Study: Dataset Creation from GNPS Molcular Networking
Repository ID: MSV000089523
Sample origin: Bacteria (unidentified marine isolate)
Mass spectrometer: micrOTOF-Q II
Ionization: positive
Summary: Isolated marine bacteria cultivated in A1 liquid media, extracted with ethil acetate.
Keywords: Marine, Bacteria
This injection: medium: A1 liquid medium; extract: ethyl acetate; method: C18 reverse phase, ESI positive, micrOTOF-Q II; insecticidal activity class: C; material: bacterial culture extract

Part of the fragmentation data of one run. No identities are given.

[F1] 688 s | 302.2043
300.219: 89
288.122: 65
288.029: 74
287.091: 79
282.110: 42
274.156: 61
274.087: 61
272.107: 54
270.243: 79
262.142: 49
259.107: 91
248.087: 47
145.097: 51
132.035: 75
111.042: 75
105.067: 100
98.061: 72

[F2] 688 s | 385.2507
385.252: 100
383.461: 2
383.174: 11
370.258: 3
369.118: 8
368.158: 4
367.252: 10
341.223: 11
341.118: 8
340.187: 5
339.187: 7
334.077: 3
329.228: 7
327.139: 8
327.014: 6
322.052: 9
309.016: 11
290.144: 11
278.160: 12
276.128: 5
272.288: 4
269.121: 6
268.145: 12
262.150: 9
261.820: 5
258.116: 13
173.098: 4
145.100: 10
123.084: 12
118.080: 4
108.051: 13

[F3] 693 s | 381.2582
379.266: 100
374.291: 82
362.083: 50
349.181: 57
348.201: 31
344.244: 63
314.806: 13
302.133: 54
265.229: 13
198.968: 19
190.154: 54
137.083: 60
113.037: 53
111.082: 72
105.034: 79
91.076: 59

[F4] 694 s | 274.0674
272.191: 52
272.086: 55
259.124: 100
258.864: 13
258.102: 29
257.058: 16
256.932: 8
256.150: 27
255.082: 49
246.074: 19
245.202: 19
162.111: 29
147.089: 40
142.972: 17
131.072: 39
130.057: 25
129.062: 42
122.980: 25
120.047: 43
119.848: 12
115.055: 42
114.925: 17
112.101: 26
109.048: 46
103.065: 42
100.073: 38

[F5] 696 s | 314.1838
312.197: 34
311.191: 14
295.128: 24
287.146: 21
286.211: 12
284.135: 10
283.108: 17
278.983: 13
271.144: 18
270.820: 8
266.130: 15
258.782: 11
257.078: 8
230.145: 16
206.159: 9
178.086: 15
168.075: 15
146.090: 12
142.063: 16
138.058: 28
133.078: 15
132.081: 43
121.044: 17
120.044: 100
119.950: 9
118.064: 18
117.095: 14
117.043: 20
115.052: 41
107.076: 18
106.055: 12
105.067: 13
96.032: 9
94.996: 8
94.071: 29
91.049: 16

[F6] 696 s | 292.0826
290.343: 13
290.150: 69
290.036: 41
286.860: 9
276.169: 43
276.071: 37
275.126: 100
274.877: 7
274.132: 47
273.211: 64
272.111: 39
260.170: 51
253.084: 7
222.158: 46
153.183: 17
132.052: 44
116.041: 71
105.095: 20
97.071: 83
96.040: 63
63.094: 17

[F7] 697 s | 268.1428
268.147: 100
251.997: 10
251.137: 12
147.096: 26
146.069: 14
143.057: 27
136.120: 19
135.085: 42
134.973: 5
129.048: 22
128.053: 24
124.093: 18
123.884: 13
123.095: 46
118.066: 38
117.048: 19
116.051: 31
109.104: 16
108.061: 22
107.057: 38
106.066: 20
105.059: 22
104.968: 2
104.044: 14
103.051: 33
101.039: 13
100.073: 35

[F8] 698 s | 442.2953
442.291: 100
440.404: 8
440.188: 26
425.264: 26
424.324: 10
415.234: 28
410.132: 26
409.293: 34
403.129: 34
399.150: 28
398.985: 28
398.393: 13
387.298: 30
380.150: 29
375.294: 29
368.023: 8
336.135: 27
315.114: 20
312.087: 39
310.144: 10
296.095: 29
283.180: 41
275.207: 29
274.077: 8
273.969: 15
260.758: 12
258.098: 37
150.124: 33
136.046: 45
134.091: 43
133.079: 98
122.073: 36
105.073: 38
95.093: 10

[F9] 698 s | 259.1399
259.138: 100
251.207: 11
242.116: 12
240.050: 9
179.149: 9
167.036: 8
142.060: 17
141.055: 21
128.076: 13
125.022: 26
121.082: 20
116.034: 11
115.051: 39
113.077: 6
108.998: 4
103.047: 13
93.063: 22

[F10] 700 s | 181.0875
181.091: 19
163.042: 27
162.041: 26
149.050: 52
134.067: 30
121.060: 100
119.053: 29
115.056: 17
114.030: 21
109.025: 25
107.052: 53
105.085: 10
103.051: 30
98.033: 31
93.064: 46
92.058: 23
89.943: 11

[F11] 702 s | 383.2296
383.232: 100
381.167: 11
369.210: 7
368.203: 6
367.262: 4
367.129: 8
366.149: 8
363.717: 3
363.275: 3
355.148: 3
349.253: 4
348.206: 6
347.202: 7
339.929: 3
337.277: 2
336.100: 6
322.134: 3
320.015: 3
312.196: 5
298.136: 6
293.194: 5
292.117: 7
281.129: 7
270.122: 2
269.138: 6
256.105: 6
251.909: 7
134.076: 9
132.062: 6
130.058: 8
115.058: 9
111.137: 6
110.052: 8
109.101: 5
108.036: 8
105.057: 7

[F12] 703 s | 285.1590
283.117: 63
282.206: 32
269.874: 19
269.111: 93
266.983: 60
266.046: 26
265.124: 78
257.106: 56
255.083: 90
237.134: 16
170.023: 63
156.086: 100
142.822: 31
134.080: 79
133.069: 50
119.091: 66
113.992: 63
113.062: 71
108.060: 24
105.045: 35
